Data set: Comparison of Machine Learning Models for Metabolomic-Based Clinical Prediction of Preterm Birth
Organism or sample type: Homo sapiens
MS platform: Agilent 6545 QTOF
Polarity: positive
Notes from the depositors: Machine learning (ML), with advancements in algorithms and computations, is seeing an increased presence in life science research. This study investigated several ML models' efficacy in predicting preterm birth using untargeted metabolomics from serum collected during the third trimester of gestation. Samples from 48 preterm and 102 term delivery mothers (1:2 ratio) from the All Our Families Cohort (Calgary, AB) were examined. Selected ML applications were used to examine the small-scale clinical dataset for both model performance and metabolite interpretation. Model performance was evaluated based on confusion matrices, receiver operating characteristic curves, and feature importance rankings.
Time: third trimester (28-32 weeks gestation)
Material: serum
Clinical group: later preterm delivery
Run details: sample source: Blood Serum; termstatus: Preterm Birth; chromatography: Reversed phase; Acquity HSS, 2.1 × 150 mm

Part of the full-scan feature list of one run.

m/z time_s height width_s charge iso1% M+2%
168.063 168 1.1e3 4 - - -
299.159 168 4.0e2 4 - - -
130.966 168 3.6e2 4 - - -
164.069 168 4.3e2 4 - - -
185.042 168 2.9e2 2 - - -
173.030 169 3.2e2 6 - - -
185.078 169 7.3e2 7 - - -
144.991 169 3.1e2 3 - - -
224.090 170 4.3e2 2 - - -
147.053 171 6.0e2 4 - - -
69.495 171 3.6e2 12 - - -
244.154 172 4.6e2 4 - - -
184.003 172 3.7e2 28 - - -
215.089 172 2.9e2 3 - - -
171.063 172 1.1e3 4 - - -
123.092 172 8.7e2 22 - - -
211.094 172 3.6e2 4 - - -
212.128 173 3.7e2 3 - - -
181.986 173 2.6e2 3 - - -
167.068 173 1.3e3 4 - - -
130.007 174 3.7e2 3 - - -
192.941 174 2.8e2 3 - - -
227.088 174 2.9e2 5 - - -
178.122 175 4.8e2 41 - - -
102.092 175 8.8e2 4 - - -
199.094 175 5.2e2 10 - - -
194.935 175 3.4e2 3 - - -
279.074 176 6.5e2 3 - - -
194.079 176 3.4e2 3 - - -
195.123 176 1.3e3 3 - - -
243.083 176 9.9e2 5 - - -
117.039 176 7.7e2 2 - - -
219.054 176 7.7e2 4 - - -
209.079 176 4.6e2 5 - - -
122.097 176 4.4e2 16 - - -
91.007 176 3.9e2 21 - - -
164.069 177 8.5e2 4 - - -
273.094 177 4.9e2 4 - - -
125.107 178 7.4e2 5 - - -
116.976 178 2.4e2 2 - - -
155.068 178 3.6e2 6 - - -
87.925 178 2.6e2 3 - - -
116.070 178 8.8e2 4 - - -
183.063 178 8.4e2 4 - - -
181.047 178 5.8e2 4 - - -
228.120 178 5.5e2 3 - - -
212.128 178 4.1e2 3 - - -
108.081 178 3.4e2 3 - - -
242.100 179 3.8e2 3 - - -
88.953 179 2.8e2 3 - - -
437.310 179 3.9e2 3 - - -
164.920 179 3.4e2 17 - - -
231.084 180 8.0e2 4 - - -
245.099 180 7.1e2 4 - - -
192.941 180 2.7e2 4 - - -
194.935 180 3.3e2 5 - - -
130.007 181 3.0e2 13 - - -
289.125 181 2.9e2 2 - - -
67.996 181 2.7e2 2 - - -
180.063 181 5.8e2 12 - - -
231.120 182 9.1e2 3 - - -
226.104 182 5.2e2 6 - - -
88.953 182 3.1e2 3 - - -
240.142 182 2.6e2 3 - - -
232.153 182 3.9e2 2 - - -
115.962 182 2.3e2 3 - - -
173.078 183 5.7e2 5 - - -
268.115 183 1.1e3 4 - - -
88.509 183 4.1e2 33 - - -
192.063 183 3.8e2 3 - - -
167.068 184 7.6e2 4 - - -
170.081 184 5.4e2 3 - - -
257.099 184 5.0e2 9 - - -
238.106 184 4.4e2 4 - - -
156.037 184 4.2e2 4 - - -
203.054 184 3.6e2 2 - - -
431.225 184 1.4e3 2 - - -
185.078 184 7.4e2 4 - - -
176.074 184 7.1e2 5 - - -
265.024 184 6.9e2 3 - - -
159.026 184 3.2e2 2 - - -
173.031 184 2.9e2 3 - - -
110.012 184 1.4e3 4 - - -
229.068 184 1.3e3 3 - - -
171.099 184 1.0e3 4 - - -
90.976 185 5.8e2 103 - - -
239.089 185 3.3e2 2 - - -
201.074 185 9.6e2 6 - - -
131.002 185 4.8e2 46 - - -
169.097 186 8.0e2 4 - - -
263.080 187 4.5e2 2 - - -
208.134 187 4.5e2 4 - - -
208.132 187 4.4e2 4 - - -
110.060 188 3.0e2 2 - - -
122.097 188 2.8e2 2 - - -
87.028 188 3.9e2 5 - - -
107.542 189 5.9e2 5 - - -
224.089 189 5.0e2 9 - - -
192.941 189 3.2e2 3 - - -
115.961 189 2.8e2 5 - - -
